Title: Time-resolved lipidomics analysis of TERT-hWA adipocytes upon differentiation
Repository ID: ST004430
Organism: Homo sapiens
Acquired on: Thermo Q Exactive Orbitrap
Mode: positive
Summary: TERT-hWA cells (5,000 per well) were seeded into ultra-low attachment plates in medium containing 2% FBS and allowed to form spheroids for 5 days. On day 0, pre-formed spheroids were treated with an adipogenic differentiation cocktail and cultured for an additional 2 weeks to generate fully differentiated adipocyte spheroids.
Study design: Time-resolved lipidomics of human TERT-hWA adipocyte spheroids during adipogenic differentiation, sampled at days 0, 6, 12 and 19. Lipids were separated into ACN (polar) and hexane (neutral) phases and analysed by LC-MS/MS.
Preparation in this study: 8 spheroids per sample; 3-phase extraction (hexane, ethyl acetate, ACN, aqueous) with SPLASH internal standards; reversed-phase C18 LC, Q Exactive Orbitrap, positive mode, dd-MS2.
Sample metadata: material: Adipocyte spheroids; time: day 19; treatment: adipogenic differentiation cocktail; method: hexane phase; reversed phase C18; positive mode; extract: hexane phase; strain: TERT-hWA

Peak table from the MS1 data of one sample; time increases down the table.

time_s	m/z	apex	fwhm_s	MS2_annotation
108	267.1723	5.8e5	13
110	279.1594	4.3e6	11	C16H23O4+
110	324.2172	3.9e6	11	C18H30NO4+
110	301.1414	9.5e5	11
110	441.3303	3.2e5	13
113	406.2805	3.9e5	16
113	419.3171	3.0e5	13
113	304.2486	3.0e5	11
116	776.5737	4.2e5	13
118	732.5475	6.7e5	13
121	688.5211	9.7e5	13	C34H74NO12+
124	644.4948	1.3e6	16
126	600.4686	1.8e6	16
129	344.2351	1.1e6	11
129	299.1772	6.1e5	11
129	316.2038	4.2e5	11
129	438.3430	3.1e5	18	C22H48NO7+
132	556.4424	2.3e6	13
132	434.1701	4.2e5	24
132	634.4530	3.5e5	16	C33H64NO10+
134	512.4162	2.8e6	16	C26H58NO8+
134	590.4267	6.9e5	16
139	468.3899	3.1e6	16
139	546.4006	1.5e6	13
139	448.2909	7.3e5	11
139	403.2330	3.5e5	11
142	424.3636	3.3e6	16
142	502.3743	3.0e6	16	C27H52NO7+
142	452.3949	3.4e5	16
145	486.3793	5.5e5	16
147	458.3480	3.7e6	13
147	380.3373	2.7e6	16
147	408.3687	6.4e5	16
147	363.3106	3.7e5	13	C20H43O5+
150	414.3218	3.1e6	16
150	442.3531	9.1e5	16
153	336.3109	1.5e6	13
153	364.3423	7.9e5	16
153	368.2798	3.1e5	16
155	370.2954	1.8e6	13	C21H40NO4+
155	398.3269	1.1e6	19
158	343.2035	2.7e6	11	C18H32O4P+
158	388.2615	2.3e6	11
158	320.3162	4.6e5	19
172	556.4427	3.6e5	13	C28H62NO9+
174	512.4166	4.6e5	16	C26H58NO8+
180	468.3902	6.1e5	16	C24H54NO7+
180	364.3059	3.0e5	13
182	414.3219	4.7e5	13
185	424.3637	7.2e5	16
190	380.3373	7.8e5	16
190	508.1892	6.6e5	21
190	480.1578	4.1e5	21
190	560.4164	3.3e5	13
190	463.1312	3.3e5	21
195	336.3110	6.5e5	13	C18H42NO4+
198	516.3903	3.9e5	13
203	320.3162	3.3e5	16
203	275.2584	3.2e5	16
206	472.3640	4.8e5	11
209	315.2322	5.0e5	11
219	428.3378	4.2e5	13
235	432.3325	1.9e7	11
235	404.3013	1.8e7	11	C21H42NO6+
235	409.2565	6.3e6	11
235	425.2306	2.3e6	11
235	271.1906	1.4e6	11	C15H27O4+
241	367.2272	7.6e5	19	C24H31O3+
241	412.2851	3.8e5	22
254	554.1767	1.2e6	16
254	582.2080	5.9e5	16
254	496.4215	3.4e5	24	C26H58NO7+
259	452.3951	4.4e5	27
267	408.3689	5.0e5	21
270	504.3244	3.8e5	11
275	364.3424	4.4e5	16
313	448.3213	1.4e6	11
316	628.1952	1.8e6	14
316	656.2266	4.5e5	14
324	284.2950	1.0e6	38
335	436.3425	1.6e7	54	C26H46NO4+
335	391.2845	1.5e7	43
335	413.2666	8.0e6	49
335	429.2407	1.9e6	49
335	803.5435	4.3e5	16
335	454.2932	3.5e5	30
335	422.3268	3.1e5	57	C25H44NO4+
343	416.3736	3.4e7	14
343	371.3158	3.3e7	11	Di(2-ethylhexyl) adipate, C22H42O4 [M+H]+
343	393.2977	1.9e7	14
343	388.3424	1.4e7	11	C22H42O4 [M+NH4]+
343	409.2718	2.4e6	14
343	763.6062	1.5e6	8	C44H84NaO8+
343	783.5748	1.0e6	11
343	259.1906	7.3e5	14
343	402.3579	7.3e5	14
343	444.4049	4.3e5	11
343	472.4365	3.9e5	11
343	430.3895	3.0e5	14
346	545.3395	3.9e5	54
351	590.3974	5.6e5	57
357	538.1452	2.9e6	14
357	566.1764	5.2e5	11
357	521.1185	4.0e5	11
359	478.1783	8.3e5	11
362	338.3419	5.1e5	13
367	504.3606	5.0e6	54
367	476.3293	3.0e6	51
367	702.2142	1.9e6	13
367	459.3026	1.0e6	51
367	481.2846	8.5e5	49
367	730.2456	3.7e5	13
378	419.3160	1.7e6	48	C26H43O4+
378	441.2980	1.3e6	51
383	457.2720	3.9e5	43
386	464.3741	1.9e6	51
386	442.3016	3.6e5	51
391	548.3870	6.7e6	11
391	503.3290	4.6e6	11
391	520.3556	2.7e6	11
391	525.3109	8.0e5	11
391	604.4495	6.5e5	11
391	450.3371	5.4e5	11
391	472.3190	3.5e5	11
391	442.3318	3.1e5	11
402	312.3263	5.7e5	51
408	338.3420	4.4e5	13	FA 22:1 amide, C22H43NO [M+H]+
410	478.3897	2.2e6	32
410	433.3318	1.9e6	32
410	455.3137	1.5e6	30
410	471.2878	4.3e5	30
421	612.1640	5.5e6	14
421	640.1952	1.0e6	11
424	776.2328	1.6e6	14
426	552.1973	1.5e6	16
426	647.4227	9.0e5	11
426	710.4912	7.0e5	14
440	447.3474	2.4e7	38
440	492.4052	2.0e7	38	C30H54NO4+
440	469.3294	1.5e7	38
440	485.3034	3.7e6	40
440	915.6691	1.9e6	21
440	534.3948	4.2e5	11
440	520.4367	3.8e5	43
440	534.4522	3.4e5	43
440	510.3559	3.3e5	24
443	366.3732	3.0e5	11
459	548.4679	5.3e5	40
461	929.6848	3.8e5	16
464	425.3632	3.9e5	43	C26H49O4+
467	461.3632	2.7e6	35
467	506.4211	2.6e6	32	C31H56NO4+
467	483.3453	2.3e6	32
469	499.3190	6.1e5	32
483	850.2525	1.2e6	13
486	694.4606	3.5e5	11
491	686.1833	4.4e6	11
491	714.2146	5.9e5	11
496	626.2165	1.7e6	13
504	553.3909	6.0e5	16
504	531.4089	4.5e5	16
545	924.2717	8.6e5	11
556	559.4342	5.1e5	11
556	554.4789	3.1e5	14	DG 30:2, C33H60O5 [M+NH4]+
559	760.2019	3.4e6	14
559	571.3788	4.7e5	11
559	616.4370	4.6e5	14
559	788.2332	3.6e5	11
561	738.5230	4.6e5	11
561	547.4001	4.3e5	11
561	569.3821	3.8e5	11
561	647.4232	3.5e5	11
564	700.2352	1.4e6	13
572	536.1665	7.0e6	13
602	998.2903	7.3e5	11
613	509.5051	4.4e5	19	C32H65N2O2+
615	301.1414	6.5e5	283
615	335.1256	3.0e5	291
621	553.4237	3.9e5	32
621	531.4418	3.9e5	32
623	513.3714	5.6e5	13
626	834.2208	2.4e6	13
631	587.4650	2.8e6	11	C35H64O5 [M+Na]+
631	774.2526	9.7e5	13
631	561.4496	7.3e5	11
631	603.4390	7.0e5	11
631	610.5410	3.6e5	11
634	582.5096	2.2e6	13	DG 32:2, C35H64O5 [M+NH4]+
637	556.4938	4.3e5	21	DG 30:1, C33H62O5 [M+NH4]+
639	663.4540	1.1e8	13	Tris(2,4-di-tert-butylphenyl)phosphate, C42H63O4P [M+H]+
639	680.4801	9.9e7	13
639	708.5112	5.3e7	19
639	685.4351	1.9e7	19
639	764.5737	1.3e7	13
639	723.5098	5.0e6	13
639	750.5578	4.8e6	13
639	736.5421	2.7e6	16
639	694.4957	1.9e6	19
639	726.4616	1.5e6	19
639	778.5904	9.7e5	13
639	722.5277	6.6e5	19
639	753.4236	5.9e5	13
639	824.5222	5.7e5	16
639	792.6060	4.3e5	13
642	701.4093	3.7e6	24
645	610.1844	1.4e7	13
661	1072.3087	5.8e5	11
666	537.3956	8.3e5	13
666	532.4404	4.5e5	13
666	560.4715	3.1e5	13
669	624.5207	1.3e6	19	C37H66O6 [M+NH4]+
669	629.4763	9.3e5	19
669	598.5051	5.4e5	29	C35H64O6 [M+NH4]+
669	358.2014	5.0e5	438
669	652.5521	4.6e5	16
669	645.4500	4.0e5	16
669	603.4606	3.9e5	29
693	908.2398	1.8e6	16
698	848.2725	8.1e5	13
703	537.5361	1.3e7	16
703	559.5179	6.9e6	19
703	582.5938	5.7e6	19
703	638.6563	6.4e5	19
703	575.4915	5.9e5	19
711	684.2035	1.0e7	16
711	632.5041	3.1e5	11
714	615.4964	2.1e6	16
714	610.5410	1.6e6	16
714	631.4703	5.8e5	16
717	1146.3274	4.1e5	11
717	722.5143	3.6e5	14
720	589.4807	6.0e6	13	C35H66O5 [M+Na]+
720	584.5254	3.8e6	13	DG 32:1, C35H66O5 [M+NH4]+
720	605.4547	1.4e6	13
720	436.3426	1.3e6	435	C26H46NO4+
720	324.2171	7.2e5	438	C18H30NO4+
720	612.5568	6.2e5	11
722	679.4314	8.4e5	14
722	724.4891	7.8e5	14
722	563.4653	5.1e5	14
722	717.3873	3.0e5	14
728	744.1705	3.5e5	19
744	624.2369	3.5e6	13
747	652.5516	1.3e7	14
747	657.5066	8.1e6	14
747	680.5825	4.1e6	14
747	673.4805	2.8e6	14
757	626.5360	1.1e7	24
757	631.4912	6.6e6	24
757	654.5663	3.7e6	22
757	647.4651	2.4e6	24
757	982.2580	1.4e6	14
757	610.5405	7.9e5	14
757	605.5851	5.5e5	14
760	743.5799	5.2e5	22
760	738.6246	4.8e5	22	C44H84NO7+
763	922.2912	7.5e5	14
768	600.5202	6.4e5	13	C35H66O6 [M+NH4]+
768	605.4758	3.7e5	16
774	548.5044	4.2e7	16
774	576.5352	1.1e7	16
774	553.4594	3.5e6	16
774	475.4151	1.5e6	16
774	531.4779	7.2e5	16
774	562.5199	5.5e5	16
774	419.3521	3.2e5	16	C27H47O3+
776	569.4335	1.0e7	19
784	758.2221	8.5e6	14
784	429.2407	3.9e5	186
795	643.5277	6.1e5	13
798	565.5673	7.9e6	16
798	587.5491	4.2e6	16
798	610.6251	2.7e6	16
798	638.5724	4.9e5	16	C39H76NO5+
798	666.6878	4.4e5	19
798	603.5229	3.8e5	16
803	617.5120	2.1e6	13
803	612.5567	1.3e6	13	DG 34:1, C37H70O5 [M+NH4]+
803	633.4857	4.8e5	13
814	591.4965	9.1e5	13
814	586.5412	3.7e5	16
817	1056.2775	1.1e6	16
819	698.2555	4.7e6	16
822	996.3106	5.8e5	13
828	685.5380	4.2e6	24
828	701.5120	1.4e6	27
830	680.5826	7.1e6	16	TG 38:2, C41H74O6 [M+NH4]+
830	708.6138	1.8e6	16
836	659.5218	3.5e7	16	C39H72O6 [M+Na]+
836	682.5975	2.7e7	16
836	675.4957	9.9e6	16
836	738.6605	1.2e6	13	C45H88NO6+
836	381.2996	9.7e5	13	C23H41O4+
836	654.5095	8.2e5	13
836	710.6280	7.6e5	13
836	727.5080	7.0e5	13
836	696.6132	5.9e5	16
836	766.6553	3.6e5	21	C46H88NO7+
838	654.5673	1.2e8	13	C39H72O6 [M+NH4]+
838	668.5817	1.5e6	13
838	724.6447	6.9e5	13
838	383.3152	5.3e5	13	C23H43O4+
838	549.4871	4.4e5	13
841	628.5516	1.1e7	13	C37H70O6 [M+NH4]+
844	633.5070	3.7e6	16	C37H70O6 [M+Na]+
844	649.4816	1.0e6	13
852	647.4596	1.4e7	14
852	832.2410	6.9e6	14
852	772.5583	1.6e6	14
852	777.5136	1.1e6	14
852	793.4862	5.3e5	14
852	800.5895	3.3e5	14
857	429.2408	3.9e5	59
863	569.4340	8.1e5	56
868	668.5835	7.8e5	21	TG 37:1, C40H74O6 [M+NH4]+
871	673.5388	5.6e5	21
873	1130.2974	7.9e5	16
873	778.5779	5.6e5	16
876	841.6900	1.2e6	16
876	836.7346	8.4e5	16
879	1070.3301	4.9e5	13
887	772.2748	2.3e6	13
887	815.6744	4.6e5	24
887	839.6741	3.8e5	51
887	810.7188	3.2e5	24
887	834.7191	3.1e5	59
892	593.5988	1.5e6	21
892	615.5807	7.6e5	16
892	638.6567	4.7e5	21
895	708.6140	2.3e6	40	TG 40:2, C43H78O6 [M+NH4]+
895	713.5695	1.8e6	35
895	729.5437	6.0e5	21
897	739.5851	7.3e5	16
897	736.6450	5.2e5	37
900	734.6297	1.3e6	16	TG 42:3, C45H80O6 [M+NH4]+
908	678.5158	3.1e5	13
911	906.2596	7.5e6	13
916	682.5988	4.8e7	27	TG 38:1, C41H76O6 [M+NH4]+
916	687.5535	2.0e7	27	C41H76O6 [M+Na]+
916	710.6292	1.0e7	27
916	703.5273	5.8e6	27
916	766.6918	5.3e5	27
916	752.6758	3.4e5	27
916	738.6599	3.3e5	27
916	724.6460	3.1e5	30
927	656.5834	1.4e7	13	TG 36:0, C39H74O6 [M+NH4]+
927	661.5385	6.9e6	13
927	677.5126	2.0e6	13
927	685.6125	1.3e6	35
927	805.5450	3.3e5	13
930	1145.3497	5.2e5	11
930	800.5902	4.9e5	13
930	1144.3491	4.4e5	14
935	696.6142	6.7e5	54	TG 39:1, C42H78O6 [M+NH4]+
935	701.5700	4.6e5	24
935	739.5859	4.0e5	16
943	751.6249	3.7e5	13
948	869.7212	1.8e6	24	C53H98NaO7+
948	864.7661	1.5e6	27
948	846.2938	6.5e5	13
948	885.6954	3.7e5	24
954	843.7057	2.7e6	16
954	838.7505	2.2e6	16
954	859.6799	5.5e5	16
959	762.6612	1.9e6	27	TG 44:3, C47H84O6 [M+NH4]+
959	767.6166	1.5e6	27
959	783.5920	5.0e5	24
965	980.2790	1.0e7	13
965	841.6897	8.7e5	19
965	836.7343	8.4e5	19
967	862.7503	8.1e5	38
967	867.7056	7.8e5	35
967	790.6923	3.2e5	27
973	788.6767	3.1e5	29	TG 46:4, C49H86O6 [M+NH4]+
978	710.6301	1.6e7	21	TG 40:1, C43H80O6 [M+NH4]+
978	715.5851	8.5e6	24	C43H80O6 [M+Na]+
978	738.6599	3.4e6	21
978	731.5590	2.4e6	24
981	736.6454	7.5e6	16
981	741.6006	4.4e6	16
981	764.6759	1.3e6	16
981	757.5748	1.3e6	16
989	684.6146	5.0e6	13	TG 38:0, C41H78O6 [M+NH4]+
989	689.5699	3.0e6	13	C41H78O6 [M+Na]+
989	705.5440	8.3e5	13
989	713.6439	4.3e5	32
1002	724.6462	1.1e6	16	TG 41:1, C44H82O6 [M+NH4]+
1002	729.6015	8.9e5	16
1010	892.7968	5.5e5	59
1013	897.7526	6.6e5	32	C55H102NaO7+
1015	1054.2983	1.2e7	13
1015	871.7364	1.9e6	16
1015	866.7810	1.7e6	19
1015	887.7108	3.9e5	16
1015	1082.3293	3.1e5	13
1018	926.6665	1.5e6	13
1018	931.6218	8.0e5	13
1018	954.6975	6.1e5	13
1018	947.5957	4.9e5	11
1021	894.8102	3.8e5	35
